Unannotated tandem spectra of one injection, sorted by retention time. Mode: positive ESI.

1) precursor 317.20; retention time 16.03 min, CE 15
{67.93, 22}
{73.46, 34}
{81.58, 27}
{89.73, 29}
{94.53, 20}
{121.16, 20}
{134.85, 22}
{147.45, 20}
{179.11, 23}
{189.12, 42}
{194.12, 21}
{200.12, 30}
{203.11, 20}
{206.15, 42}
{213.16, 29}
{225.65, 100}
{235.13, 21}
{267.17, 37}
{272.28, 21}
{294.67, 31}
{303.55, 20}
{317.20, 34}

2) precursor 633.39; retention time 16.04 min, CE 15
{181.55, 1}
{199.11, 1}
{247.14, 1}
{302.18, 4}
{320.19, 2}
{330.16, 3}
{330.18, 2}
{348.18, 7}
{360.01, 1}
{366.19, 1}
{373.70, 2}
{422.20, 2}
{432.20, 2}
{486.22, 18}
{487.22, 4}
{488.22, 1}
{499.24, 2}
{531.27, 3}
{532.28, 2}
{588.33, 13}
{615.38, 4}
{633.39, 100}

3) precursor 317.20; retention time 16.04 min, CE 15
{78.99, 38}
{93.07, 17}
{103.06, 33}
{149.10, 19}
{188.65, 23}
{203.62, 18}
{208.14, 22}
{214.18, 20}
{215.72, 30}
{216.12, 22}
{225.65, 65}
{226.15, 41}
{226.16, 21}
{234.15, 23}
{247.70, 19}
{253.95, 17}
{263.13, 17}
{272.14, 42}
{272.28, 52}
{280.06, 17}
{287.67, 20}
{317.20, 100}

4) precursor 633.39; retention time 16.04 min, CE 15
{112.08, 2}
{166.37, 1}
{245.12, 2}
{246.15, 2}
{302.17, 2}
{313.87, 2}
{348.18, 3}
{423.25, 2}
{444.19, 1}
{444.21, 3}
{451.29, 1}
{468.20, 1}
{486.21, 4}
{486.22, 10}
{487.22, 5}
{543.27, 4}
{577.34, 1}
{588.33, 9}
{589.34, 6}
{598.63, 1}
{616.38, 2}
{633.39, 100}

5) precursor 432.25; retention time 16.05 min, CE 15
{81.28, 22}
{93.07, 19}
{112.08, 24}
{121.10, 17}
{126.54, 17}
{137.07, 62}
{152.72, 17}
{163.89, 19}
{165.09, 28}
{182.13, 30}
{196.27, 23}
{221.17, 17}
{222.15, 18}
{222.15, 29}
{249.16, 52}
{267.17, 20}
{387.19, 64}
{388.18, 54}
{388.19, 30}
{389.18, 38}
{432.25, 100}
{432.26, 60}

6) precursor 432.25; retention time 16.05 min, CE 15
{63.61, 11}
{82.07, 10}
{93.07, 10}
{103.12, 17}
{109.04, 16}
{125.07, 17}
{137.07, 27}
{138.06, 10}
{165.10, 15}
{174.10, 16}
{179.13, 11}
{221.16, 8}
{222.15, 35}
{249.16, 28}
{254.93, 9}
{268.15, 12}
{366.65, 14}
{387.19, 41}
{388.17, 19}
{388.20, 9}
{432.18, 17}
{432.25, 100}

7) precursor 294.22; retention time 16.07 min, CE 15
{60.62, 38}
{76.25, 32}
{76.41, 35}
{87.04, 27}
{95.14, 34}
{125.07, 41}
{132.17, 20}
{137.07, 56}
{141.46, 30}
{141.81, 23}
{153.47, 21}
{160.99, 25}
{167.69, 32}
{178.41, 29}
{199.62, 23}
{214.06, 20}
{217.14, 25}
{221.16, 45}
{248.10, 31}
{249.16, 77}
{280.10, 24}
{294.21, 100}

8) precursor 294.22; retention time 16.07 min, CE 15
{74.40, 10}
{78.99, 12}
{125.07, 54}
{136.11, 13}
{137.07, 12}
{153.01, 10}
{168.12, 19}
{168.62, 22}
{175.98, 11}
{193.13, 11}
{204.14, 8}
{213.65, 11}
{244.66, 8}
{249.16, 100}
{249.20, 10}
{251.64, 26}
{272.67, 28}
{274.17, 20}
{277.03, 11}
{294.17, 10}
{294.22, 49}
{294.23, 18}

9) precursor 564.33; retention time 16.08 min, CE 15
{109.10, 4}
{124.64, 2}
{165.09, 11}
{172.16, 2}
{211.13, 7}
{228.25, 2}
{229.05, 2}
{239.13, 3}
{247.07, 3}
{250.63, 3}
{276.09, 3}
{286.66, 2}
{311.14, 3}
{346.34, 3}
{371.48, 2}
{381.24, 4}
{394.79, 4}
{441.80, 3}
{476.32, 2}
{519.26, 4}
{520.28, 3}
{564.33, 100}

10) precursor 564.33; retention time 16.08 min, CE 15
{67.05, 4}
{103.42, 2}
{109.10, 6}
{138.05, 3}
{165.09, 8}
{165.68, 3}
{166.09, 2}
{184.10, 3}
{208.04, 2}
{211.13, 2}
{220.46, 3}
{229.14, 3}
{257.15, 2}
{336.23, 2}
{389.49, 2}
{426.30, 2}
{489.20, 2}
{519.27, 4}
{520.29, 4}
{538.74, 2}
{564.27, 2}
{564.33, 100}

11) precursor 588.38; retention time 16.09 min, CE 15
{81.25, 7}
{82.79, 6}
{91.54, 5}
{94.80, 5}
{99.65, 7}
{103.39, 4}
{112.08, 4}
{166.09, 8}
{191.42, 5}
{208.95, 4}
{344.37, 4}
{432.25, 4}
{441.20, 22}
{442.30, 5}
{445.28, 4}
{459.80, 5}
{486.26, 9}
{486.27, 6}
{490.27, 4}
{498.26, 4}
{510.80, 6}
{588.38, 100}

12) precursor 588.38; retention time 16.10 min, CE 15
{66.36, 5}
{112.08, 5}
{166.09, 12}
{249.16, 3}
{275.18, 3}
{280.04, 4}
{306.47, 4}
{342.72, 3}
{346.10, 5}
{352.95, 4}
{404.27, 7}
{430.76, 3}
{441.21, 11}
{471.30, 4}
{498.25, 4}
{500.22, 3}
{529.98, 3}
{543.28, 4}
{544.32, 3}
{567.09, 7}
{588.35, 3}
{588.38, 100}

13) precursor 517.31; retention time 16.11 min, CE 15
{77.47, 21}
{84.08, 12}
{90.81, 14}
{115.53, 22}
{125.48, 14}
{146.00, 12}
{146.60, 16}
{240.16, 14}
{241.18, 15}
{276.09, 15}
{360.79, 15}
{361.20, 16}
{372.15, 12}
{379.98, 12}
{423.39, 17}
{429.14, 14}
{433.24, 13}
{483.24, 17}
{490.28, 15}
{490.30, 28}
{517.30, 100}
{517.31, 51}

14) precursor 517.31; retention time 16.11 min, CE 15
{156.07, 29}
{194.38, 24}
{222.13, 39}
{248.34, 23}
{257.65, 37}
{276.09, 27}
{295.21, 32}
{331.19, 37}
{334.21, 47}
{336.57, 35}
{375.70, 26}
{378.53, 23}
{388.18, 35}
{433.24, 48}
{469.32, 31}
{474.26, 34}
{490.29, 73}
{490.30, 24}
{499.31, 23}
{517.30, 62}
{517.31, 100}
{517.32, 23}

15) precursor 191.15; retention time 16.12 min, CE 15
{53.81, 55}
{69.58, 57}
{73.94, 57}
{80.85, 62}
{83.23, 76}
{83.57, 53}
{88.50, 69}
{105.17, 67}
{114.31, 67}
{120.47, 100}
{122.06, 60}
{126.25, 60}
{130.94, 55}
{139.65, 98}
{143.77, 62}
{150.09, 67}
{153.27, 64}
{154.75, 57}
{155.02, 78}
{174.13, 71}
{176.92, 91}
{189.65, 100}

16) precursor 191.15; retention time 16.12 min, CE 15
{66.05, 26}
{94.07, 96}
{96.95, 74}
{112.87, 49}
{118.08, 53}
{126.09, 25}
{129.43, 30}
{134.99, 25}
{135.05, 26}
{157.86, 100}
{175.96, 26}
{176.10, 30}
{178.08, 79}
{179.09, 28}
{181.35, 32}

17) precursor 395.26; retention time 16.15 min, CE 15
{50.22, 58}
{54.08, 63}
{57.95, 87}
{57.97, 69}
{62.15, 48}
{88.43, 47}
{100.07, 83}
{107.31, 58}
{113.59, 48}
{144.10, 54}
{169.26, 43}
{186.35, 98}
{252.67, 55}
{258.37, 66}
{314.64, 46}
{319.04, 41}
{321.67, 60}
{355.01, 52}
{358.90, 53}
{362.70, 66}
{395.26, 100}
{395.27, 53}

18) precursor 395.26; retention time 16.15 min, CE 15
{86.09, 99}
{112.08, 62}
{120.08, 87}
{135.89, 99}
{201.35, 93}
{207.12, 54}
{223.14, 56}
{248.16, 56}
{274.46, 51}
{311.07, 100}
{315.99, 82}
{321.67, 60}
{346.15, 63}
{347.19, 57}
{349.92, 88}
{350.71, 96}
{351.72, 68}
{352.21, 54}
{372.73, 72}
{374.14, 57}
{374.77, 90}
{395.27, 87}

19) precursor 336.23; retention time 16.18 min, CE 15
{65.42, 39}
{93.07, 45}
{108.50, 39}
{114.81, 79}
{132.07, 44}
{136.71, 55}
{139.44, 40}
{153.76, 42}
{176.05, 49}
{180.10, 100}
{206.13, 85}
{242.16, 58}
{256.02, 57}
{256.97, 58}
{256.97, 58}
{260.88, 67}
{288.17, 42}
{291.17, 42}
{302.89, 42}
{311.24, 68}
{327.07, 40}
{336.23, 96}

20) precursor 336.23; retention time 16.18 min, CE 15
{79.98, 24}
{95.05, 25}
{105.07, 48}
{108.04, 20}
{132.08, 22}
{133.07, 26}
{147.11, 26}
{160.07, 26}
{178.09, 44}
{192.58, 20}
{206.08, 23}
{209.66, 20}
{219.10, 20}
{234.11, 24}
{254.11, 27}
{279.02, 26}
{291.17, 35}
{291.17, 100}
{291.21, 21}
{308.70, 22}
{316.49, 33}
{336.23, 38}

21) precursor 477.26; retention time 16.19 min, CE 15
{91.29, 7}
{111.19, 8}
{112.08, 14}
{142.38, 7}
{163.78, 8}
{165.09, 7}
{192.11, 13}
{220.17, 7}
{222.73, 9}
{240.11, 8}
{276.16, 13}
{291.28, 7}
{294.17, 19}
{295.17, 14}
{310.42, 7}
{382.14, 7}
{390.67, 10}
{432.20, 51}
{432.21, 9}
{433.21, 9}
{434.21, 11}
{477.27, 100}

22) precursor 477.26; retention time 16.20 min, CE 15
{138.06, 8}
{138.09, 13}
{153.12, 8}
{172.61, 8}
{194.16, 8}
{227.90, 10}
{235.62, 9}
{266.17, 8}
{268.20, 12}
{276.09, 12}
{287.56, 7}
{294.17, 9}
{294.18, 10}
{326.79, 9}
{371.19, 8}
{393.24, 8}
{432.20, 55}
{433.21, 29}
{434.27, 8}
{449.82, 10}
{477.26, 100}
{477.27, 23}

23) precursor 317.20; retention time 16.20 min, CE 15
{62.34, 82}
{74.22, 49}
{83.23, 92}
{90.63, 58}
{94.87, 77}
{97.39, 57}
{100.42, 59}
{116.55, 92}
{118.93, 62}
{137.59, 56}
{181.00, 53}
{199.15, 100}
{208.67, 75}
{211.05, 67}
{217.13, 59}
{218.03, 52}
{225.65, 84}
{227.54, 52}
{233.62, 62}
{234.66, 84}
{291.17, 52}
{312.18, 57}

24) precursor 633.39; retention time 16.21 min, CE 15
{127.20, 2}
{157.14, 2}
{240.75, 1}
{302.17, 3}
{348.18, 6}
{349.18, 2}
{353.84, 1}
{372.76, 2}
{421.85, 1}
{469.22, 2}
{486.21, 13}
{487.22, 2}
{531.27, 1}
{531.28, 1}
{543.26, 3}
{543.29, 2}
{582.38, 2}
{588.33, 10}
{589.33, 2}
{605.84, 2}
{605.96, 2}
{633.39, 100}

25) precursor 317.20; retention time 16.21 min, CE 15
{86.10, 73}
{112.08, 35}
{117.57, 55}
{117.84, 38}
{157.10, 39}
{175.04, 37}
{175.11, 35}
{176.71, 35}
{178.09, 48}
{180.62, 38}
{217.13, 100}
{223.29, 35}
{225.65, 51}
{243.87, 56}
{257.06, 44}
{257.19, 46}
{265.64, 43}
{275.15, 70}
{277.03, 38}
{294.68, 39}
{297.21, 50}
{306.17, 43}

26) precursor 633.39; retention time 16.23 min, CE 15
{57.38, 3}
{143.62, 2}
{187.12, 3}
{219.13, 4}
{258.15, 3}
{276.16, 3}
{279.35, 3}
{302.18, 5}
{330.17, 3}
{348.18, 10}
{349.19, 3}
{432.21, 4}
{444.17, 3}
{444.21, 4}
{450.30, 4}
{486.22, 22}
{543.28, 3}
{548.82, 5}
{553.31, 4}
{588.33, 15}
{589.34, 6}
{633.39, 100}

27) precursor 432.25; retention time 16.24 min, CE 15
{80.01, 12}
{86.10, 11}
{100.32, 10}
{103.12, 12}
{125.07, 11}
{136.11, 11}
{137.07, 26}
{165.09, 18}
{182.13, 10}
{207.04, 9}
{222.15, 18}
{246.65, 11}
{249.16, 16}
{281.92, 10}
{295.66, 10}
{336.15, 9}
{370.20, 13}
{375.08, 15}
{387.20, 57}
{388.18, 27}
{388.20, 12}
{432.25, 100}

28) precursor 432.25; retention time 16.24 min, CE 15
{103.12, 24}
{105.28, 20}
{109.04, 28}
{137.07, 29}
{165.09, 37}
{182.13, 18}
{222.15, 31}
{228.67, 18}
{229.05, 23}
{242.09, 16}
{268.16, 19}
{305.03, 32}
{339.28, 16}
{349.03, 17}
{372.38, 20}
{387.19, 36}
{387.20, 71}
{388.18, 91}
{388.20, 32}
{389.18, 17}
{409.71, 19}
{432.25, 100}

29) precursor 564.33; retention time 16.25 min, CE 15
{73.24, 3}
{85.21, 3}
{109.10, 7}
{123.05, 2}
{150.23, 3}
{165.09, 7}
{199.33, 2}
{206.04, 2}
{239.14, 3}
{240.83, 2}
{262.90, 3}
{298.87, 5}
{353.27, 4}
{359.16, 4}
{382.82, 2}
{418.53, 4}
{500.36, 3}
{519.27, 7}
{520.28, 4}
{528.31, 2}
{554.86, 3}
{564.33, 100}

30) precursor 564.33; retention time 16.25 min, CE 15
{86.10, 5}
{103.12, 2}
{109.10, 5}
{137.10, 4}
{141.07, 2}
{165.09, 3}
{184.10, 5}
{211.13, 3}
{243.07, 2}
{250.18, 2}
{291.11, 2}
{331.16, 2}
{340.97, 5}
{358.17, 2}
{359.15, 3}
{470.67, 3}
{501.60, 2}
{519.27, 12}
{522.28, 2}
{543.10, 4}
{546.33, 2}
{564.33, 100}

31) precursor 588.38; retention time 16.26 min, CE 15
{51.28, 4}
{115.36, 5}
{155.19, 6}
{156.07, 4}
{166.09, 7}
{209.90, 4}
{245.13, 6}
{294.10, 4}
{359.50, 7}
{385.35, 4}
{441.21, 9}
{441.22, 5}
{442.20, 12}
{443.22, 5}
{486.27, 10}
{513.41, 5}
{520.56, 4}
{532.80, 6}
{535.40, 4}
{543.33, 7}
{585.84, 5}
{588.38, 100}

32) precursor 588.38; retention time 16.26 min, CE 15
{112.07, 2}
{136.04, 8}
{170.12, 4}
{178.19, 3}
{249.20, 3}
{267.37, 2}
{273.12, 3}
{303.18, 4}
{319.14, 3}
{408.28, 3}
{416.23, 2}
{432.25, 6}
{440.14, 3}
{441.21, 20}
{442.23, 2}
{445.21, 3}
{467.67, 3}
{486.27, 7}
{487.26, 4}
{543.32, 5}
{543.33, 3}
{588.38, 100}

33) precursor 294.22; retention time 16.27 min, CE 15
{54.98, 18}
{66.03, 40}
{69.11, 23}
{70.68, 18}
{96.25, 20}
{113.23, 27}
{124.07, 22}
{131.87, 19}
{136.11, 19}
{137.07, 35}
{152.08, 23}
{197.41, 32}
{198.40, 21}
{202.38, 26}
{221.16, 18}
{249.16, 100}
{250.17, 25}
{252.99, 43}
{255.83, 41}
{269.76, 22}
{277.04, 31}
{294.22, 81}

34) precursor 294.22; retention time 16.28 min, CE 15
{54.67, 10}
{89.35, 7}
{94.49, 11}
{121.03, 7}
{124.90, 9}
{125.08, 25}
{136.11, 13}
{137.08, 12}
{138.06, 9}
{149.12, 21}
{151.09, 9}
{165.10, 7}
{198.17, 8}
{200.90, 9}
{203.14, 12}
{221.16, 8}
{221.17, 16}
{240.89, 7}
{249.16, 100}
{252.14, 9}
{268.20, 8}
{294.22, 71}

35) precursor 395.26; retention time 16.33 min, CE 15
{64.34, 76}
{71.87, 36}
{79.14, 53}
{86.77, 46}
{113.62, 39}
{150.93, 35}
{160.37, 44}
{180.10, 54}
{185.11, 36}
{252.95, 36}
{280.45, 43}
{284.65, 34}
{286.66, 56}
{301.21, 43}
{321.67, 43}
{355.06, 35}
{373.23, 43}
{374.24, 40}
{377.12, 44}
{395.19, 43}
{395.26, 52}
{395.27, 100}

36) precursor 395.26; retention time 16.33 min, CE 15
{66.16, 35}
{99.82, 55}
{107.08, 40}
{118.26, 40}
{206.12, 27}
{238.15, 46}
{278.14, 39}
{281.69, 31}
{291.16, 31}
{292.13, 50}
{297.64, 27}
{299.15, 39}
{321.68, 39}
{331.28, 50}
{340.14, 28}
{348.59, 31}
{350.21, 61}
{372.69, 35}
{372.73, 100}
{377.29, 28}
{380.54, 35}
{395.31, 30}

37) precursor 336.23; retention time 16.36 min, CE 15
{57.51, 30}
{83.62, 43}
{93.84, 29}
{116.20, 27}
{127.27, 23}
{141.95, 25}
{145.17, 40}
{164.98, 32}
{166.09, 45}
{178.57, 28}
{180.10, 81}
{183.83, 26}
{212.16, 25}
{225.16, 27}
{226.83, 34}
{236.13, 29}
{274.65, 27}
{290.22, 23}
{291.17, 58}
{320.73, 25}
{336.23, 100}
{336.24, 55}

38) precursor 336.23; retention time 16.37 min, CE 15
{90.69, 41}
{98.06, 14}
{102.13, 16}
{149.10, 18}
{151.09, 23}
{189.11, 18}
{192.98, 28}
{200.03, 14}
{226.16, 19}
{234.11, 43}
{248.99, 37}
{254.12, 20}
{256.96, 24}
{260.96, 18}
{270.82, 16}
{277.77, 25}
{277.84, 20}
{291.17, 38}
{296.31, 23}
{315.69, 40}
{328.65, 25}
{336.23, 100}

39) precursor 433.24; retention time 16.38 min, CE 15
{51.34, 28}
{86.10, 27}
{100.02, 29}
{100.72, 44}
{135.02, 31}
{137.07, 36}
{153.06, 35}
{155.14, 35}
{164.11, 36}
{194.16, 33}
{216.38, 32}
{222.15, 92}
{230.81, 33}
{331.06, 34}
{387.20, 63}
{388.19, 33}
{389.18, 28}
{404.28, 60}
{427.28, 33}
{433.23, 100}
{433.24, 76}
{433.25, 66}

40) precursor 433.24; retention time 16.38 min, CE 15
{66.33, 14}
{137.07, 22}
{165.09, 36}
{182.13, 24}
{193.98, 30}
{222.13, 17}
{222.15, 38}
{252.47, 17}
{268.16, 14}
{305.03, 16}
{311.79, 18}
{383.10, 24}
{387.20, 31}
{388.19, 38}
{388.20, 20}
{389.18, 16}
{410.24, 21}
{412.00, 16}
{423.25, 14}
{433.24, 100}
{433.26, 37}
{433.54, 21}

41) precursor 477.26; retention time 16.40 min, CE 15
{78.23, 9}
{79.48, 9}
{99.80, 11}
{103.12, 11}
{109.94, 17}
{110.02, 14}
{139.08, 14}
{141.61, 13}
{229.75, 13}
{236.39, 10}
{248.17, 9}
{266.17, 10}
{276.16, 12}
{332.71, 11}
{386.20, 12}
{414.20, 15}
{418.19, 10}
{426.99, 11}
{432.21, 61}
{433.21, 13}
{440.31, 10}
{477.26, 100}

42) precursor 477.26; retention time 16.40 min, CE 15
{151.13, 7}
{156.07, 17}
{229.15, 13}
{276.09, 28}
{276.11, 7}
{287.42, 15}
{294.17, 26}
{295.17, 12}
{295.20, 10}
{307.19, 7}
{327.40, 9}
{377.21, 8}
{380.19, 9}
{386.20, 18}
{418.18, 10}
{432.20, 26}
{432.21, 29}
{433.21, 16}
{434.20, 9}
{436.28, 10}
{446.75, 8}
{477.26, 100}

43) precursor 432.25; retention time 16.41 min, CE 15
{61.71, 8}
{74.69, 10}
{78.99, 10}
{96.75, 9}
{97.68, 7}
{98.11, 10}
{112.08, 13}
{120.23, 8}
{137.07, 17}
{165.09, 8}
{167.21, 10}
{180.05, 8}
{267.18, 13}
{302.64, 8}
{303.33, 8}
{311.58, 11}
{387.19, 46}
{388.18, 27}
{389.20, 9}
{411.26, 8}
{412.72, 8}
{432.25, 100}

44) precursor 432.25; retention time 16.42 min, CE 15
{103.12, 11}
{109.04, 20}
{109.23, 11}
{113.08, 11}
{165.09, 25}
{194.12, 16}
{194.14, 12}
{221.16, 27}
{222.15, 47}
{249.16, 19}
{310.63, 12}
{311.68, 12}
{333.11, 15}
{387.20, 24}
{387.20, 14}
{388.18, 58}
{388.19, 13}
{389.17, 14}
{389.18, 12}
{416.04, 11}
{432.20, 12}
{432.25, 100}

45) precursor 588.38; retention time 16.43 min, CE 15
{56.95, 8}
{66.39, 9}
{182.13, 12}
{218.83, 7}
{229.02, 11}
{239.18, 7}
{275.18, 9}
{283.11, 7}
{311.59, 8}
{337.67, 10}
{364.44, 11}
{424.27, 12}
{441.20, 9}
{441.21, 9}
{467.00, 16}
{479.45, 9}
{486.26, 7}
{505.78, 7}
{543.32, 7}
{549.03, 8}
{557.84, 7}
{588.38, 100}

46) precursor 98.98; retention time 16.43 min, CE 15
{79.48, 40}
{95.25, 100}

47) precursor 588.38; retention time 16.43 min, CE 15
{115.42, 4}
{235.07, 5}
{266.23, 18}
{325.49, 6}
{390.48, 4}
{432.25, 5}
{433.26, 5}
{441.19, 4}
{451.33, 5}
{451.36, 7}
{486.27, 10}
{543.31, 8}
{544.31, 5}
{546.36, 5}
{547.33, 7}
{549.82, 4}
{556.40, 4}
{558.49, 5}
{573.31, 6}
{582.35, 5}
{588.38, 100}
{588.39, 37}

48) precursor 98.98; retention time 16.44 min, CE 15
{67.77, 100}

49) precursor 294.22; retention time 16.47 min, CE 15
{78.99, 11}
{82.05, 11}
{109.04, 13}
{124.10, 28}
{125.07, 70}
{136.93, 14}
{137.07, 57}
{145.85, 37}
{182.13, 14}
{193.14, 22}
{194.21, 20}
{221.16, 21}
{221.17, 37}
{225.10, 21}
{249.15, 24}
{249.16, 94}
{251.64, 17}
{257.59, 48}
{273.16, 31}
{277.04, 16}
{282.05, 16}
{294.22, 100}

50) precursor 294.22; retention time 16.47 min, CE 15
{105.07, 8}
{110.06, 18}
{125.07, 40}
{137.07, 22}
{138.08, 9}
{147.12, 11}
{192.98, 32}
{193.10, 8}
{193.14, 10}
{194.15, 8}
{203.15, 18}
{203.90, 10}
{207.03, 8}
{210.10, 9}
{221.16, 13}
{249.16, 100}
{251.13, 10}
{263.12, 9}
{268.20, 8}
{272.16, 14}
{290.81, 8}
{294.22, 41}

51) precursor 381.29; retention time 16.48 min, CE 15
{84.08, 2}
{84.33, 2}
{112.08, 6}
{126.10, 2}
{149.06, 3}
{150.09, 2}
{178.09, 6}
{178.12, 3}
{180.10, 7}
{206.08, 2}
{206.12, 7}
{225.16, 3}
{234.11, 17}
{235.12, 4}
{235.14, 3}
{236.13, 6}
{279.17, 2}
{291.17, 23}
{292.18, 4}
{336.23, 26}
{337.23, 4}
{381.29, 100}

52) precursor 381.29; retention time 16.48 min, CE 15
{112.08, 5}
{121.07, 2}
{126.09, 9}
{149.06, 4}
{150.09, 3}
{178.08, 3}
{178.09, 6}
{180.10, 9}
{206.08, 3}
{206.12, 9}
{225.16, 3}
{234.11, 17}
{235.12, 6}
{236.13, 3}
{279.17, 7}
{291.17, 26}
{292.17, 4}
{293.19, 2}
{336.23, 31}
{337.23, 3}
{337.23, 9}
{381.29, 100}

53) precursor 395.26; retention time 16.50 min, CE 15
{52.92, 32}
{59.41, 47}
{91.92, 36}
{97.71, 38}
{125.10, 33}
{130.99, 57}
{141.97, 31}
{149.51, 64}
{154.58, 33}
{216.13, 43}
{223.14, 33}
{233.76, 50}
{284.89, 32}
{299.14, 42}
{299.15, 53}
{315.89, 52}
{330.17, 39}
{350.21, 50}
{352.43, 46}
{367.85, 61}
{372.73, 38}
{373.23, 100}

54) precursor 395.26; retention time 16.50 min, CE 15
{69.03, 49}
{85.04, 47}
{123.95, 53}
{166.09, 48}
{170.10, 58}
{202.40, 70}
{232.14, 82}
{238.66, 48}
{291.65, 52}
{294.17, 67}
{319.71, 60}
{322.17, 55}
{322.68, 56}
{327.68, 55}
{328.43, 90}
{338.97, 45}
{341.20, 44}
{350.19, 47}
{350.20, 60}
{373.23, 100}
{376.81, 85}
{379.25, 49}

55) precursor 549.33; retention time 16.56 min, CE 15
{56.26, 19}
{124.08, 15}
{149.41, 17}
{165.09, 15}
{169.12, 15}
{228.99, 14}
{232.10, 14}
{238.42, 19}
{306.11, 16}
{310.26, 25}
{359.64, 15}
{384.00, 16}
{399.16, 15}
{442.60, 23}
{447.68, 19}
{459.17, 14}
{496.15, 21}
{504.28, 17}
{515.92, 15}
{531.32, 49}
{549.33, 100}
{549.37, 15}

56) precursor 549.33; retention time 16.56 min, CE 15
{53.63, 14}
{109.10, 15}
{125.11, 18}
{137.10, 19}
{165.09, 14}
{197.12, 14}
{223.69, 52}
{282.96, 16}
{294.17, 16}
{303.09, 15}
{361.26, 24}
{431.11, 15}
{480.86, 14}
{504.32, 13}
{505.26, 15}
{505.29, 13}
{531.31, 16}
{531.33, 27}
{532.31, 20}
{533.32, 20}
{549.33, 100}
{549.37, 15}

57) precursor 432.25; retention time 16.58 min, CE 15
{74.92, 15}
{88.51, 15}
{89.01, 15}
{103.12, 30}
{104.78, 18}
{137.10, 14}
{159.04, 19}
{165.09, 18}
{202.90, 18}
{221.17, 20}
{222.15, 27}
{222.15, 41}
{267.18, 18}
{330.13, 26}
{351.11, 27}
{358.18, 20}
{387.20, 47}
{388.18, 24}
{388.20, 18}
{389.18, 35}
{432.25, 49}
{432.26, 100}

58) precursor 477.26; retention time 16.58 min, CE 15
{69.57, 3}
{96.06, 3}
{106.92, 6}
{156.07, 3}
{168.06, 5}
{185.90, 4}
{216.42, 3}
{266.17, 3}
{285.39, 3}
{294.17, 14}
{307.30, 5}
{310.54, 4}
{316.91, 3}
{358.04, 4}
{381.97, 5}
{386.24, 4}
{432.20, 28}
{432.22, 6}
{433.21, 3}
{436.29, 3}
{456.80, 3}
{477.26, 100}

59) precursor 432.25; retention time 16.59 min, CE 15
{68.33, 11}
{104.13, 10}
{134.61, 9}
{137.07, 27}
{150.13, 10}
{164.11, 11}
{165.09, 16}
{222.15, 28}
{249.16, 12}
{281.00, 16}
{305.04, 17}
{312.23, 11}
{342.98, 12}
{348.08, 12}
{357.13, 9}
{387.19, 67}
{387.21, 14}
{388.17, 10}
{388.18, 26}
{388.20, 16}
{432.25, 31}
{432.26, 100}

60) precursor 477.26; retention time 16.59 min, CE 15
{117.48, 5}
{219.10, 5}
{220.11, 8}
{230.10, 5}
{248.18, 6}
{257.65, 5}
{266.18, 14}
{276.09, 5}
{276.16, 6}
{285.51, 5}
{292.15, 5}
{294.17, 5}
{302.26, 5}
{317.15, 5}
{370.26, 4}
{386.20, 11}
{414.20, 15}
{420.49, 6}
{430.26, 5}
{432.21, 67}
{433.21, 10}
{477.27, 100}

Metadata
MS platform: Waters SYNAPT G2-S
